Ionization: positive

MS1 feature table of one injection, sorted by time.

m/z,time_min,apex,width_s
612.537,17.07,3.7e1,6
736.722,17.07,3.4e1,5
679.698,17.07,3.4e1,5
573.512,17.07,3.3e1,11
683.647,17.07,2.7e1,5
509.488,17.07,2.6e1,7
484.492,17.07,1.7e1,12
574.533,17.08,5.2e1,9
549.514,17.08,4.7e1,28
698.653,17.08,4.0e1,8
559.502,17.08,3.9e1,7
586.521,17.08,3.6e1,4
371.287,17.08,3.0e1,4
250.185,17.08,2.1e1,5
527.436,17.08,2.0e1,4
675.669,17.09,4.6e1,4
595.605,17.09,4.3e1,5
657.612,17.09,4.1e1,5
600.550,17.09,3.7e1,8
557.470,17.09,3.6e1,9
551.529,17.09,3.5e1,3
677.697,17.09,3.5e1,4
583.600,17.09,3.2e1,16
651.569,17.09,2.5e1,5
415.315,17.09,1.6e1,7
591.575,17.10,5.3e1,5
617.585,17.10,5.2e1,5
581.580,17.10,5.1e1,11
520.486,17.10,4.4e1,26
700.677,17.10,3.9e1,4
570.481,17.10,3.2e1,6
722.745,17.10,3.2e1,4
533.491,17.10,3.0e1,5
532.490,17.10,2.9e1,3
505.445,17.10,2.2e1,5
487.372,17.11,3.5e1,11
112.092,17.11,2.4e1,8
500.512,17.11,1.8e1,7
124.092,17.11,1.5e1,4
524.522,17.12,4.5e1,14
706.694,17.12,4.5e1,4
565.547,17.12,4.5e1,9
525.522,17.12,3.7e1,9
497.485,17.12,1.9e1,3
466.440,17.12,1.7e1,3
933.536,17.12,1.0e1,3
441.308,17.12,4.6e1,4
399.316,17.12,3.6e1,5
584.607,17.12,3.5e1,4
521.491,17.12,2.3e1,5
480.458,17.12,1.7e1,11
546.500,17.13,3.5e1,15
523.504,17.13,3.4e1,3
655.599,17.13,3.3e1,11
726.689,17.13,2.7e1,6
572.529,17.13,2.6e1,7
738.700,17.13,2.5e1,4
751.760,17.13,1.7e1,6
380.340,17.13,1.7e1,7
490.440,17.13,1.1e1,6
536.523,17.14,4.8e1,16
548.519,17.14,4.6e1,8
401.293,17.14,4.5e1,12
522.512,17.14,3.5e1,8
597.620,17.14,3.5e1,8
587.541,17.14,3.1e1,3
570.604,17.14,2.7e1,10
705.543,17.14,2.6e1,6
542.457,17.14,2.2e1,9
743.730,17.14,1.8e1,5
500.533,17.14,1.4e1,11
357.270,17.15,4.8e1,14
626.576,17.15,3.8e1,6
671.622,17.15,3.7e1,17
498.503,17.15,2.7e1,5
454.371,17.15,1.2e1,6
701.423,17.16,5.2e1,7
601.552,17.16,4.0e1,5
720.709,17.16,3.9e1,6
561.520,17.16,2.8e1,4
494.478,17.16,2.4e1,13
495.476,17.16,2.1e1,5
693.465,17.16,1.2e1,4
567.567,17.17,5.1e1,23
844.643,17.17,3.8e1,7
629.588,17.17,3.8e1,6
691.696,17.17,3.3e1,6
529.450,17.17,2.4e1,4
530.462,17.17,1.6e1,5
730.697,17.17,3.7e1,5
583.608,17.17,3.5e1,4
626.658,17.17,2.8e1,8
619.443,17.17,2.2e1,11
419.325,17.18,4.8e1,9
737.552,17.18,3.6e1,4
571.482,17.18,3.4e1,7
532.486,17.18,2.7e1,4
665.668,17.19,4.8e1,4
641.588,17.19,3.5e1,5
304.980,17.19,1.6e1,4
536.516,17.20,4.1e1,5
687.645,17.20,3.6e1,3
657.593,17.20,3.5e1,3
470.469,17.20,1.6e1,3
402.308,17.20,1.6e1,6
442.310,17.20,1.5e1,6
656.626,17.21,4.6e1,5
487.371,17.21,4.4e1,4
560.519,17.21,4.3e1,8
441.301,17.21,3.9e1,4
523.502,17.21,3.5e1,10
731.501,17.21,2.7e1,4
556.587,17.21,2.7e1,6
371.284,17.21,2.5e1,6
666.685,17.22,4.6e1,4
537.523,17.22,3.9e1,13
445.319,17.22,3.1e1,6
732.737,17.22,2.6e1,4
103.957,17.22,2.5e1,6
541.557,17.22,2.1e1,4
514.537,17.22,1.8e1,7
513.422,17.22,1.8e1,7
420.335,17.22,1.8e1,4
149.025,17.22,1.6e1,5
628.572,17.23,4.9e1,5
574.531,17.23,4.8e1,5
146.984,17.23,4.0e1,3
512.524,17.23,3.5e1,6
408.365,17.23,2.1e1,5
707.729,17.23,2.1e1,4
739.679,17.23,1.4e1,3
549.522,17.23,4.2e1,14
697.664,17.23,3.6e1,7
510.502,17.23,3.5e1,9
406.339,17.23,3.5e1,5
102.131,17.23,3.2e1,39
265.971,17.23,2.3e1,16
511.513,17.23,2.3e1,5
600.537,17.24,4.2e1,3
641.576,17.24,3.6e1,6
585.522,17.24,3.1e1,6
545.485,17.24,2.5e1,7
477.409,17.24,1.2e1,3
540.557,17.25,5.0e1,5
688.662,17.25,5.0e1,10
640.593,17.25,4.8e1,4
614.569,17.25,4.2e1,7
553.551,17.25,4.2e1,9
583.601,17.25,3.5e1,18
217.112,17.25,3.3e1,7
743.708,17.25,2.6e1,6
531.465,17.25,2.2e1,13
698.224,17.25,2.1e1,3
774.738,17.25,2.1e1,5
484.499,17.25,1.8e1,8
261.137,17.25,1.5e1,3
170.101,17.25,1.4e1,7
551.528,17.26,5.0e1,6
692.697,17.26,4.8e1,3
572.503,17.26,3.4e1,5
429.324,17.26,3.3e1,7
422.364,17.26,2.1e1,3
631.591,17.27,5.1e1,7
671.630,17.27,4.3e1,3
534.505,17.27,4.1e1,28
696.672,17.27,3.9e1,3
716.711,17.27,3.9e1,3
586.540,17.27,3.6e1,10
487.382,17.27,3.5e1,4
489.362,17.27,3.4e1,4
102.093,17.27,2.1e1,9
327.257,17.27,2.0e1,6
304.972,17.27,1.1e1,6
645.600,17.28,4.8e1,10
589.549,17.28,4.6e1,9
563.525,17.28,4.6e1,4
689.656,17.28,4.3e1,10
719.568,17.28,3.4e1,5
532.495,17.28,3.2e1,5
685.642,17.28,3.0e1,7
341.270,17.28,2.5e1,13
684.212,17.28,2.5e1,7
728.704,17.28,3.6e1,10
541.548,17.28,2.9e1,5
129.992,17.28,2.5e1,19
625.653,17.28,2.5e1,4
505.454,17.28,1.8e1,8
526.536,17.29,4.2e1,20
687.645,17.29,3.8e1,4
535.498,17.29,3.6e1,7
705.712,17.29,3.0e1,5
555.573,17.29,2.5e1,7
698.231,17.29,2.2e1,4
226.959,17.29,2.1e1,9
782.713,17.29,1.8e1,4
709.513,17.30,4.5e1,6
570.466,17.30,3.3e1,6
559.497,17.30,3.2e1,6
613.543,17.30,3.1e1,3
627.548,17.30,3.0e1,8
